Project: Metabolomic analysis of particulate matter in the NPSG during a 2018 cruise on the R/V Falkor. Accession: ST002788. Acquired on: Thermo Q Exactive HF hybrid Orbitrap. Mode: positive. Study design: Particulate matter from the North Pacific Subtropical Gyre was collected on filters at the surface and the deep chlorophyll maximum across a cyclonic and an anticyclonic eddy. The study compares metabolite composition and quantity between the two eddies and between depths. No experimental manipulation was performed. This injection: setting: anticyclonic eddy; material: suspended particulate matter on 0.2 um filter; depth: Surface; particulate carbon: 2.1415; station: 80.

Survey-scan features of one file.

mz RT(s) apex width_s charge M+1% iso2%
242.223 21 6.3e4 8 - - -
149.117 22 7.1e4 9 - - -
116.071 22 5.6e4 4 - - -
161.999 23 1.4e5 73 - - -
162.929 23 1.2e5 100 - - -
241.155 23 7.7e4 6 - - -
139.086 23 6.7e4 5 - - -
315.142 23 6.6e4 6 - - -
207.138 23 5.7e4 16 - - -
434.238 23 5.7e4 9 - - -
84.081 24 7.2e4 80 - - -
350.181 24 5.7e4 8 - - -
138.066 24 5.3e4 15 - - -
363.220 25 5.2e4 7 - - -
122.071 26 7.4e4 35 - - -
214.939 26 6.4e4 27 - - -
183.160 26 5.8e4 11 - - -
149.133 26 5.4e4 6 - - -
448.290 26 5.4e4 10 - - -
203.956 29 1.1e5 72 - - -
126.092 32 6.6e4 77 - - -
309.168 32 6.4e4 28 - - -
147.984 33 5.0e4 11 - - -
335.978 34 1.3e5 95 - - -
427.231 34 7.9e4 66 - - -
432.259 34 5.2e4 11 - - -
351.178 34 5.0e4 7 - - -
142.123 34 4.8e4 8 - - -
172.116 35 6.5e4 86 - - -
299.185 35 5.0e4 7 - - -
319.195 36 6.4e4 26 - - -
215.092 36 5.4e4 7 - - -
294.952 38 2.0e5 92 - - -
139.086 38 6.3e4 80 - - -
192.138 38 5.9e4 17 - - -
353.157 38 5.9e4 13 - - -
273.170 39 6.2e4 74 - - -
337.205 39 6.0e4 22 - - -
385.221 39 5.3e4 20 - - -
143.049 40 5.4e4 13 - - -
284.149 40 5.4e4 24 - - -
103.087 41 4.7e4 8 - - -
359.168 42 5.0e4 9 - - -
149.014 44 7.2e4 100 - - -
432.259 44 6.2e4 66 - - -
243.207 44 4.9e4 13 - - -
143.082 44 4.7e4 9 - - -
415.194 44 4.7e4 6 - - -
96.958 45 6.8e4 14 - - -
290.269 45 5.0e4 11 - - -
339.179 45 4.7e4 13 - - -
147.984 46 6.0e4 11 - - -
164.107 46 5.2e4 15 - - -
261.133 46 5.2e4 7 - - -
425.215 46 5.1e4 5 - - -
142.123 46 4.9e4 8 - - -
265.143 51 5.6e4 6 - - -
167.143 51 5.0e4 16 - - -
105.045 52 5.1e4 13 - - -
278.211 52 4.9e4 15 - - -
295.115 53 5.6e4 11 - - -
331.175 53 4.2e4 7 - - -
202.108 55 5.6e4 32 - - -
165.102 55 5.5e4 6 - - -
363.221 56 8.3e4 55 - - -
137.107 56 5.5e4 18 - - -
290.269 56 5.0e4 15 - - -
256.155 57 6.5e4 54 - - -
271.190 57 6.0e4 30 - - -
167.118 57 5.7e4 36 - - -
169.069 57 5.1e4 10 - - -
234.077 58 1.4e5 176 - - -
159.117 58 6.9e4 24 - - -
321.211 58 6.2e4 16 - - -
261.133 58 6.0e4 9 - - -
230.175 58 5.7e4 38 - - -
192.138 58 5.3e4 13 - - -
464.286 59 5.9e4 25 - - -
250.129 59 4.5e4 12 - - -
289.165 60 4.6e4 9 - - -
198.113 60 4.3e4 5 - - -
357.967 61 7.0e4 89 - - -
147.984 62 5.9e4 56 - - -
216.160 62 4.6e4 8 - - -
376.197 63 6.6e4 57 - - -
137.060 63 5.4e4 18 - - -
128.107 63 5.3e4 12 - - -
142.123 63 5.1e4 14 - - -
281.174 65 4.7e4 10 - - -
406.280 68 6.1e4 35 - - -
339.179 68 5.6e4 23 - - -
143.082 68 5.5e4 29 - - -
151.148 68 5.4e4 27 - - -
207.124 68 4.8e4 15 - - -
105.045 69 5.8e4 12 - - -
448.254 71 6.2e4 40 - - -
147.092 71 5.7e4 56 - - -
381.188 71 5.6e4 31 - - -
289.165 73 5.4e4 6 - - -
307.195 74 5.6e4 10 - - -
